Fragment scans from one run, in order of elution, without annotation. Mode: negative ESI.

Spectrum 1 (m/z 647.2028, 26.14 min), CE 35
Dominant (>50%) at m/z 606.2006 588.1862 587.1849 552.5175 475.8530 315.7333 304.8494 304.8003 256.9940.
Major (20-50%) at m/z 608.4602 526.3843 526.0137 265.0900 257.0422.

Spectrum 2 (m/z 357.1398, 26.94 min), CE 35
Dominant (>50%) at m/z 311.1347.
Major (20-50%) at m/z 285.0980.
Minor (5-20%) at m/z 315.7348 310.8654 310.8111 306.9617 299.3321 267.0260 190.9732 178.8348 150.1589 138.1812 115.9017.
Trace (<5%) at m/z 120.1289.

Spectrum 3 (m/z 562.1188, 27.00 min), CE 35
Dominant (>50%) at m/z 502.3051 480.4645 409.2859 336.0606 334.8735.
Major (20-50%) at m/z 528.9174 454.3191 396.3353 385.0715 379.1289 378.9787 358.9286 358.8498 292.8123.

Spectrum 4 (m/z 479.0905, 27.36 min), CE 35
Dominant (>50%) at m/z 435.1007 413.1323 369.1412.
Major (20-50%) at m/z 430.1438 425.0172 401.1151 338.0807 334.8698 173.0622.
Minor (5-20%) at m/z 381.2574 380.9825 369.2202 186.1002 172.9494.

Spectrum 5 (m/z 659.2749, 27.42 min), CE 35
Dominant (>50%) at m/z 552.5170 295.1038.
Major (20-50%) at m/z 480.4498 334.8575 315.7247.
Minor (5-20%) at m/z 604.0953 566.7781 552.6481 549.0142 496.5374 441.9157 409.2662 403.8736 237.1196.

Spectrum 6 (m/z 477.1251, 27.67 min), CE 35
Dominant (>50%) at m/z 459.1515 429.1409.
Major (20-50%) at m/z 293.0875.
Minor (5-20%) at m/z 452.9426 441.1425 429.3491 334.8583 283.2808 251.1451 248.1156.
Trace (<5%) at m/z 441.7371 440.9488 331.8362 251.1038.

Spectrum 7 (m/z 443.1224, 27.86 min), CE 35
Dominant (>50%) at m/z 425.1127.
Minor (5-20%) at m/z 426.1153 251.0596.
Trace (<5%) at m/z 407.1020 383.1024 363.1123 357.0893 347.0805 249.0803 175.0249 157.0143.

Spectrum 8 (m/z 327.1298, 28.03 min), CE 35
Dominant (>50%) at m/z 281.1243.
Major (20-50%) at m/z 165.0560.
Minor (5-20%) at m/z 317.2929 315.7139 315.6621 281.2016 190.0862 190.0053 189.9837 163.0587 150.0318 146.1182 124.0230 105.9632.

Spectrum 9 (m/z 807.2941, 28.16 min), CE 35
Dominant (>50%) at m/z 581.6274 502.2957 480.4497.
Major (20-50%) at m/z 798.9896 797.3866 748.7464 743.3514 697.0219 613.8751 564.4523 442.0292 442.0016 312.1285 226.0859.

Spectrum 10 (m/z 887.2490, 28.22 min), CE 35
Dominant (>50%) at m/z 789.3120 480.4474 409.2775 263.1078.
Major (20-50%) at m/z 736.2057 690.3594 676.1260 639.8301 636.9301 613.9985 425.3756 408.4431 383.4658 361.1516.

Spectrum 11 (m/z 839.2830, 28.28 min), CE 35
Dominant (>50%) at m/z 480.4461.
Major (20-50%) at m/z 794.2461 723.8877 577.7676 495.3743 417.6600 409.2683 409.2504.
Minor (5-20%) at m/z 794.4210 526.1523 510.9477 398.7369 250.2998 247.1393.

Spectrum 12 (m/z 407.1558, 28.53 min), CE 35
Dominant (>50%) at m/z 372.0619 372.0324 368.2299 350.0125 334.8444 334.7220 321.2927 291.7025 290.8625 284.0810 253.8270 249.7336 230.2058 118.0474.

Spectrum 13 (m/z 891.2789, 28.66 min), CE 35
Dominant (>50%) at m/z 552.5071 480.4396.
Major (20-50%) at m/z 802.4724 801.3632 648.1620 630.0473 481.9769 409.2644 334.8565 303.2762.
Minor (5-20%) at m/z 516.2842 516.0513 426.0120 357.3925.

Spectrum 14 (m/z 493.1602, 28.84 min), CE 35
Dominant (>50%) at m/z 480.4511 475.1841 291.0717 271.1192.
Major (20-50%) at m/z 409.2836 361.1517.
Minor (5-20%) at m/z 474.9990 376.9429 334.8517 264.8434 263.3119 238.8847 192.0213 154.0550.

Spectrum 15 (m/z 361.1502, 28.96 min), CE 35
Dominant (>50%) at m/z 343.1204.
Major (20-50%) at m/z 340.1103 334.8690.
Minor (5-20%) at m/z 298.3274 228.2832 228.2513 201.7754 165.9190 138.8626 124.8322 90.8669 90.8650 90.8604.

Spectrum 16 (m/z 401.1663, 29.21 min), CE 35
Dominant (>50%) at m/z 334.8715 315.7359 241.0612.
Major (20-50%) at m/z 380.9550 305.7239 299.2257 236.0730 206.1039 206.0872 179.8583 178.2283 131.1143 121.9529 110.9794.

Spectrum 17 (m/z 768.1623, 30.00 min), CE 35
Dominant (>50%) at m/z 750.1564 734.1786.
Major (20-50%) at m/z 716.1686 639.1238.
Minor (5-20%) at m/z 732.1382 702.2016 690.1906 684.1957 672.1760 605.1350 587.1247 573.1639 552.5173 536.1143.

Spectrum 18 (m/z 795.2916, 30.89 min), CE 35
Dominant (>50%) at m/z 789.3466 650.0988 552.5535 480.4811.
Major (20-50%) at m/z 784.0289 736.1433 712.1074 614.1574 526.2206 469.3763 448.5011 442.0424 334.8888 242.0484.

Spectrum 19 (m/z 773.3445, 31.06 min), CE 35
Dominant (>50%) at m/z 690.6941 552.5558 502.3242 480.4987 442.0488 409.3087.
Major (20-50%) at m/z 690.5472 581.6253 475.9953 460.4674 334.8855 276.7310 251.2112 221.9328.

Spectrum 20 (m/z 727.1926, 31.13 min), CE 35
Dominant (>50%) at m/z 709.1843.
Major (20-50%) at m/z 710.1871.
Minor (5-20%) at m/z 623.1472 387.0936 321.0829 303.0721.
Trace (<5%) at m/z 624.1508 563.1230 405.1039.

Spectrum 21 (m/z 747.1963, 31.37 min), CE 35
Dominant (>50%) at m/z 552.5512 480.4839 409.3024 334.8840.
Major (20-50%) at m/z 719.0920 677.5618 610.1111 553.7562 439.3217 432.5096 428.3549 394.6841 254.0133 209.8616.

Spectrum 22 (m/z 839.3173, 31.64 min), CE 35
Dominant (>50%) at m/z 480.4690 334.8749.
Major (20-50%) at m/z 768.8529 637.3683 581.7325 581.3353 533.8847 532.0832 480.4066 391.3772.
Minor (5-20%) at m/z 769.1749 691.3216 523.3452 287.2765.

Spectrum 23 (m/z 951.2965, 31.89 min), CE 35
Dominant (>50%) at m/z 552.5475 502.3159 442.0351.
Major (20-50%) at m/z 827.4404 690.1591 670.4471 613.8190 606.6006 543.9581 538.8950 480.4987 480.4567 409.3067 372.8989.

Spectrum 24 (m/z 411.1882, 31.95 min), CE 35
Dominant (>50%) at m/z 393.1399 351.1291 279.1444 235.1184.
Major (20-50%) at m/z 349.1495 175.0245 161.0452.
Minor (5-20%) at m/z 375.1297 367.1600 352.1320 293.1235 280.1476 275.1133 236.1215.

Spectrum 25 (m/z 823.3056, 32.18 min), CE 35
Dominant (>50%) at m/z 552.5491 480.4770 442.0403 409.2970.
Major (20-50%) at m/z 789.3496 784.9141 698.0554 581.6840 449.1711 282.1990 274.2815.
Minor (5-20%) at m/z 713.1198 526.2883 442.1027.

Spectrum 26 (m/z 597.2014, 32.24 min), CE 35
Dominant (>50%) at m/z 553.2147.
Minor (5-20%) at m/z 480.4794 442.0387 409.2975 334.8800 315.7456.
Trace (<5%) at m/z 581.2892 552.5460 552.4498 480.1060 425.0381 350.4041 250.7483 245.7495.

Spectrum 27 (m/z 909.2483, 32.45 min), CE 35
Dominant (>50%) at m/z 409.2890.
Major (20-50%) at m/z 808.2069 699.6336 690.4396 614.0038 526.2755 485.8483 399.7919 371.3426 367.7135 330.3906.

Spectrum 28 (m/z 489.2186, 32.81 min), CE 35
Dominant (>50%) at m/z 444.2171.
Major (20-50%) at m/z 480.4626 272.0891.
Minor (5-20%) at m/z 476.2373 462.4236 355.2875 355.2253 315.7352 306.0327 233.1351 233.1181 216.7857 155.9664 155.9287.

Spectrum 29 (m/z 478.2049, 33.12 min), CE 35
Dominant (>50%) at m/z 419.1574.
Major (20-50%) at m/z 352.8234.
Minor (5-20%) at m/z 441.7708 418.9138 394.6523 390.4108 328.0660 297.9426 207.2446 147.8189 135.9120 132.0996 131.1412 131.1366.

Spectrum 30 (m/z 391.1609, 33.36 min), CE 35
Dominant (>50%) at m/z 321.3647 292.8001 286.2985 286.1952 286.1401 262.8257 262.7305 197.8687 191.7729 184.2162 184.1954 104.0542 104.0517 101.8954.

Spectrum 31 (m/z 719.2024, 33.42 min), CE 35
Dominant (>50%) at m/z 552.5441 359.0974 334.8769.
Major (20-50%) at m/z 613.6143 552.2320 528.0986 528.0157 526.1374 502.3209 354.0758 220.8058 220.7545 206.0410 195.9264.

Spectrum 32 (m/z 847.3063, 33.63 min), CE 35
Dominant (>50%) at m/z 789.3337 552.5342 480.4688 315.7416.
Major (20-50%) at m/z 759.2194 551.5865 551.4586 539.7608 487.1509 356.3497 290.8896 290.8342 290.8142 233.7414.

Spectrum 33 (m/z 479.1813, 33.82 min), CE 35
Dominant (>50%) at m/z 363.1661 347.1712.
Major (20-50%) at m/z 337.0782 193.0355.
Minor (5-20%) at m/z 461.1671 433.2451 419.1572 293.0890 235.0462 191.0563 179.0555 175.0249 149.0456.
Trace (<5%) at m/z 415.0716.

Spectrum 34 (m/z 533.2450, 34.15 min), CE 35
Dominant (>50%) at m/z 487.2403.

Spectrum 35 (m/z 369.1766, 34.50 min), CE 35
Dominant (>50%) at m/z 341.0876 323.1711.
Major (20-50%) at m/z 281.1057.
Minor (5-20%) at m/z 341.1291 340.1737 309.1019 306.3352 292.1532 245.8493 219.2048 214.7857 154.0966 153.8236 148.9934.

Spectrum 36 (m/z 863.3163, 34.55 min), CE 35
Dominant (>50%) at m/z 552.5543 526.2399.
Major (20-50%) at m/z 800.5625 540.2886 460.4628 394.6810 334.8847 246.9750.
Minor (5-20%) at m/z 826.9961 762.5337 658.3514 534.0880 381.1247 256.9921.

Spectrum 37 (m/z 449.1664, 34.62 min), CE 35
Dominant (>50%) at m/z 403.1975.
Major (20-50%) at m/z 409.3449 391.2970 324.8052 296.7108 296.6785 289.9253 277.7349 233.0054 192.0811 155.0033 144.1546 136.0662 132.0944.

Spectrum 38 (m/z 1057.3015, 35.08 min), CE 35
Dominant (>50%) at m/z 526.2469.
Major (20-50%) at m/z 1004.6229 789.3615 552.5615 334.8862 315.7546.
Minor (5-20%) at m/z 1053.1584 1005.0248 1003.9385 998.7324 736.2905 690.3051 585.7377 494.9287.

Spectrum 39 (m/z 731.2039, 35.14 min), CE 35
Dominant (>50%) at m/z 581.6125 526.2220 445.1350.
Major (20-50%) at m/z 721.0096 613.9715 590.2185 552.5316 502.3358 449.8792 405.1647 400.1717 334.8790 299.1898 251.2083.

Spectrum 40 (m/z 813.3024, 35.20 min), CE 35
Dominant (>50%) at m/z 789.3027 526.2137 502.2927 425.0167 353.1975.
Major (20-50%) at m/z 526.6335 483.5845 455.7753 441.9861 431.9248 381.1540 350.4150 226.2067 221.2140.

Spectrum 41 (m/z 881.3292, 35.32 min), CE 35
Dominant (>50%) at m/z 552.5507 526.2311 502.3154.
Major (20-50%) at m/z 811.8390 767.7863 655.8832 600.3613 554.6886 531.8002 470.0216 413.9993 334.8824 334.7752 292.3433.

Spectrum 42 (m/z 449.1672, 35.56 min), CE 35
Dominant (>50%) at m/z 403.1976.
Major (20-50%) at m/z 405.1769.
Minor (5-20%) at m/z 385.1873 359.1722.
Trace (<5%) at m/z 403.1261.

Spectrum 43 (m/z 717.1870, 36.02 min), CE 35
Dominant (>50%) at m/z 552.5413 526.2269 480.4680.
Major (20-50%) at m/z 388.8394 388.4739 334.8747 299.0724 194.1306.
Minor (5-20%) at m/z 691.0139 474.7878 449.0770 409.0196 394.8979 216.2439.

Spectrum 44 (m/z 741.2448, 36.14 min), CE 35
Dominant (>50%) at m/z 526.2397.
Major (20-50%) at m/z 697.1605 579.1175 552.5532 502.3247 442.2085 334.8825 315.7455 308.9516 285.0391.
Minor (5-20%) at m/z 543.5950 368.3674 368.1587 299.1495.

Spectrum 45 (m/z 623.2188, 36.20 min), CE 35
Dominant (>50%) at m/z 526.2226.
Major (20-50%) at m/z 552.5347 425.0289.
Minor (5-20%) at m/z 614.1243 552.3065 526.2886 485.8161 441.8852 409.7573 369.0267 368.9261 245.0655 239.2717 206.8911.

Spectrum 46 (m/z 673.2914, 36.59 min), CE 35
Dominant (>50%) at m/z 575.1411.
Major (20-50%) at m/z 480.4779 293.1246.
Minor (5-20%) at m/z 663.6933 650.2284 603.4365 574.6675 480.4188 455.1017 381.4124 334.8832 322.3807 315.7419.
Trace (<5%) at m/z 526.1666.

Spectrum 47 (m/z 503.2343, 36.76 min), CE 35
Dominant (>50%) at m/z 397.0991.
Major (20-50%) at m/z 480.4749 379.0882.
Minor (5-20%) at m/z 457.2256 420.9781 368.3694 367.1376 334.8794 315.7426 300.3545 206.9328 193.0351 191.1079 162.8019.

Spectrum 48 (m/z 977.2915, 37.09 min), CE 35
Dominant (>50%) at m/z 552.5607 381.0761.
Major (20-50%) at m/z 930.1588 751.2003 750.0558 649.9207 649.7250 638.4136 637.8853 466.8286 466.7112 460.2606 460.2064 425.0450.

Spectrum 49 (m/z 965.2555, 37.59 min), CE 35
Dominant (>50%) at m/z 613.9419 552.5425 480.4777.
Major (20-50%) at m/z 920.8925 736.0176 334.8779.
Minor (5-20%) at m/z 736.6188 736.3021 712.8509 469.1505 401.1413 318.8528 273.9462 266.3269.

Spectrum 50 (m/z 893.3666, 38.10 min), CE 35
Dominant (>50%) at m/z 613.9200 552.5324 502.4162 480.4665 445.8303.
Major (20-50%) at m/z 581.1085 581.0200 525.0027 511.4492 511.2006 480.5193 442.1462 413.2603 413.2272.

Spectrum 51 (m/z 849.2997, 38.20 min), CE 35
Dominant (>50%) at m/z 690.6761 613.9631 613.8972 581.6464 552.5513 502.3159 480.4875 480.4449.
Major (20-50%) at m/z 690.8148 633.5912 546.4861 442.1104 442.0404 381.0472.

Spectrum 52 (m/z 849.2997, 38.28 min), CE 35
Dominant (>50%) at m/z 613.9244 552.5347 480.4648.
Major (20-50%) at m/z 789.3106 581.3102 527.2442 526.1624 482.6999 480.3577 425.0291 381.0616 372.3752 261.8414 248.9965.

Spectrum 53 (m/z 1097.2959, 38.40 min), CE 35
Dominant (>50%) at m/z 690.6550 552.5261 480.4426.
Major (20-50%) at m/z 613.9340 613.8877 609.1768 609.0472 581.6304 443.4140 334.8598 315.7397 315.7195 313.6620.
Minor (5-20%) at m/z 788.8138.

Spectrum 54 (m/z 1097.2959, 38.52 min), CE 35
Dominant (>50%) at m/z 690.6699 552.5339 480.4894.
Major (20-50%) at m/z 1029.8793 1014.2577 1004.6054 719.7387 649.8297 613.9659 613.9001 514.6163 480.4442 409.1776 334.8598.

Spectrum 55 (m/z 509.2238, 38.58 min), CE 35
Dominant (>50%) at m/z 502.2765 483.0103 480.4427 448.1888 404.3076.
Major (20-50%) at m/z 483.1848 483.1296 438.0270 437.9450 397.4127 382.8408 382.6853 229.7681 131.1571.

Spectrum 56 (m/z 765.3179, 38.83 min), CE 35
Dominant (>50%) at m/z 690.6379 480.4489.
Major (20-50%) at m/z 743.6906 706.2449 689.9683 613.9026 552.5117 526.1693 459.2242 408.9128 377.6921 361.3425 225.0242 215.9182.

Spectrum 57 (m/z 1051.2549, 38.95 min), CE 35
Dominant (>50%) at m/z 935.0312 690.6568 552.5383 502.3051 480.4541.
Major (20-50%) at m/z 1000.8127 662.8845 613.8838 596.2802 595.6705 586.0516 580.5184 580.3173 480.2660.

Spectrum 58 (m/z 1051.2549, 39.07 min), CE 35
Dominant (>50%) at m/z 690.6536 613.9178 480.4603 381.0546.
Major (20-50%) at m/z 1006.6150 875.4019 710.6050 698.6997 698.3002 698.0731 490.2845 441.4055 357.9927 308.7506.

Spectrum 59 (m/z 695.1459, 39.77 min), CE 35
Dominant (>50%) at m/z 690.6705 613.9274.
Major (20-50%) at m/z 614.1978 612.9042 596.9534 579.4000 568.7485 480.5002 445.4460 394.6694 334.8791 334.2474 220.7896 206.2230.

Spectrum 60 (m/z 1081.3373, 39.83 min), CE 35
Dominant (>50%) at m/z 969.3547 690.6765 650.0782 613.9667 552.5394 480.4940 480.4492.
Major (20-50%) at m/z 944.2878 706.8903 613.8922 581.3467 396.7011 337.8851 334.2762.

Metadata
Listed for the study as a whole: Petroselinum crispum, blank sample
Instrument: LTQ-FT (Thermo Fisher Scientific)
Sample: treatment: greenhouse grown; organism: Petroselinum crispum; tissue: shoot
Project: LC-MS analysis of parsley
